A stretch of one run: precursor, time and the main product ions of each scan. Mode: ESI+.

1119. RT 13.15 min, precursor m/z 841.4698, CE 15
[110.070, 8], [120.081, 16], [171.075, 8], [184.072, 9], [226.117, 9], [234.118, 7], [521.291, 7], [628.326, 7], [661.703, 7], [715.342, 8], [719.304, 9], [726.518, 8], [763.449, 7], [776.895, 8], [780.951, 11], [793.283, 8], [798.082, 7], [812.952, 9], [813.368, 7], [817.552, 7], [819.419, 11], [819.515, 9], [828.312, 8], [833.428, 9], [834.878, 7], [839.408, 8], [839.899, 8], [841.463, 100]

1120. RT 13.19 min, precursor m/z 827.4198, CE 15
[102.053, 39], [110.072, 70], [115.088, 43], [129.101, 53], [136.074, 51], [167.081, 35], [184.073, 73], [203.103, 35], [209.091, 40], [217.085, 35], [626.328, 42], [718.128, 35], [721.676, 37], [728.389, 46], [758.394, 49], [761.862, 48], [781.587, 39], [782.162, 74], [784.460, 46], [788.943, 50], [789.430, 36], [798.746, 51], [802.989, 36], [803.759, 52], [804.193, 45], [819.618, 39], [825.912, 38], [827.424, 100]

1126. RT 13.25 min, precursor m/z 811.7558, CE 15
[112.038, 62], [120.081, 83], [129.066, 100], [129.103, 84], [155.081, 35], [209.098, 46], [231.113, 33], [240.100, 94], [252.136, 32], [332.143, 57], [522.069, 47], [615.827, 34], [700.041, 33], [730.958, 44], [754.425, 34], [762.097, 39], [763.399, 51], [768.070, 36], [769.081, 33], [770.307, 35], [773.884, 40], [775.727, 36], [787.532, 42], [793.445, 50], [805.739, 51], [805.913, 47], [806.413, 50], [809.422, 34]

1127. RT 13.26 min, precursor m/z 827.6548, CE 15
[110.073, 100], [120.082, 50], [129.106, 38], [136.076, 55], [138.057, 37], [169.134, 45], [218.142, 50], [520.243, 60], [524.656, 38], [645.918, 38], [665.151, 40], [667.335, 48], [697.838, 38], [701.107, 60], [712.374, 66], [743.962, 49], [767.545, 54], [769.346, 42], [770.888, 44], [777.596, 42], [781.544, 41], [787.391, 45], [797.540, 52], [799.321, 47], [813.003, 40], [815.574, 53], [817.417, 63], [818.878, 42]

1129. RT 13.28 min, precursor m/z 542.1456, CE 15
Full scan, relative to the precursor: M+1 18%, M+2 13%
[100.084, 3], [103.113, 3], [104.014, 4], [110.073, 2], [113.081, 3], [132.840, 3], [164.804, 3], [165.152, 3], [169.085, 2], [203.159, 3], [208.168, 2], [244.033, 2], [260.747, 2], [300.907, 2], [301.121, 5], [317.332, 2], [321.058, 21], [323.057, 2], [364.085, 3], [384.168, 2], [422.107, 9], [430.743, 2], [454.223, 3], [458.339, 2], [495.169, 2], [524.107, 4], [526.693, 2], [542.146, 100]

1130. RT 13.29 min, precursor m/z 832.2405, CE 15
[110.073, 6], [129.102, 14], [141.102, 7], [147.066, 19], [155.081, 8], [207.033, 6], [221.085, 52], [222.086, 8], [266.996, 12], [267.001, 14], [267.996, 7], [281.051, 54], [282.050, 17], [287.825, 7], [326.965, 7], [341.016, 23], [355.068, 100], [356.066, 32], [400.990, 7], [780.370, 8], [791.074, 8], [795.235, 8], [808.852, 8], [812.374, 9], [818.390, 6], [826.406, 7], [830.422, 9], [832.234, 12]

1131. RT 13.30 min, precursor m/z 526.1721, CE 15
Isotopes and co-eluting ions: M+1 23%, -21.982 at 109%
[143.032, 5], [305.083, 100], [306.087, 11], [406.131, 10], [526.172, 42]

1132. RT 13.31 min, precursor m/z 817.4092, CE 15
[110.072, 62], [115.049, 38], [120.082, 69], [129.103, 68], [136.077, 100], [179.090, 40], [267.110, 41], [584.296, 46], [683.517, 59], [715.326, 48], [717.808, 53], [731.481, 37], [742.539, 76], [758.378, 55], [764.779, 47], [766.992, 59], [776.732, 37], [789.014, 50], [791.798, 50], [793.434, 46], [795.670, 46], [798.147, 57], [801.385, 37], [803.045, 47], [803.114, 44], [808.493, 41], [811.660, 59], [815.298, 42]

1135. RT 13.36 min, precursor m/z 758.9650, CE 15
[104.127, 17], [129.103, 21], [136.088, 11], [147.066, 15], [160.949, 17], [163.167, 11], [178.980, 11], [191.875, 13], [207.033, 28], [221.087, 22], [266.997, 14], [281.050, 100], [281.056, 34], [282.053, 33], [283.048, 21], [324.987, 11], [341.014, 39], [342.017, 15], [355.070, 15], [360.292, 11], [429.086, 15], [503.099, 14], [504.104, 15], [717.718, 12], [740.614, 12], [746.279, 13], [749.330, 14], [757.375, 22]

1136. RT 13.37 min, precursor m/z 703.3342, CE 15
[101.070, 2], [110.071, 3], [129.101, 6], [136.074, 2], [169.098, 4], [185.093, 3], [187.071, 7], [226.079, 4], [227.067, 3], [240.135, 2], [243.111, 5], [244.096, 3], [252.104, 3], [269.126, 3], [287.136, 2], [297.160, 2], [315.133, 3], [315.168, 3], [443.219, 3], [545.807, 2], [571.280, 6], [589.291, 4], [669.288, 2], [683.800, 2], [686.312, 7], [687.297, 2], [687.311, 2], [703.335, 100]

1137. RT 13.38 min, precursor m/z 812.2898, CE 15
[101.071, 37], [120.081, 40], [129.103, 100], [136.077, 45], [153.101, 39], [184.074, 36], [209.127, 35], [256.969, 58], [340.693, 33], [385.162, 31], [518.282, 47], [522.069, 39], [645.383, 35], [649.567, 45], [661.199, 36], [693.585, 41], [721.711, 33], [742.347, 36], [775.201, 60], [776.144, 34], [778.552, 34], [778.788, 32], [789.522, 71], [793.378, 43], [796.601, 31], [801.399, 34], [803.556, 42], [805.968, 44]

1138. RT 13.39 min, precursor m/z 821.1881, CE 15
[110.071, 42], [120.080, 35], [129.102, 100], [136.075, 53], [157.097, 34], [159.094, 35], [226.121, 35], [260.160, 36], [523.268, 35], [653.977, 41], [718.333, 46], [734.229, 58], [746.981, 54], [749.567, 35], [776.229, 39], [776.406, 38], [785.834, 39], [802.302, 61], [802.671, 35], [809.575, 37], [812.356, 43], [813.400, 35], [814.219, 40], [815.629, 38], [816.377, 42], [816.988, 35], [817.024, 39], [817.397, 51]

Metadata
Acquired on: Waters SYNAPT G2-S
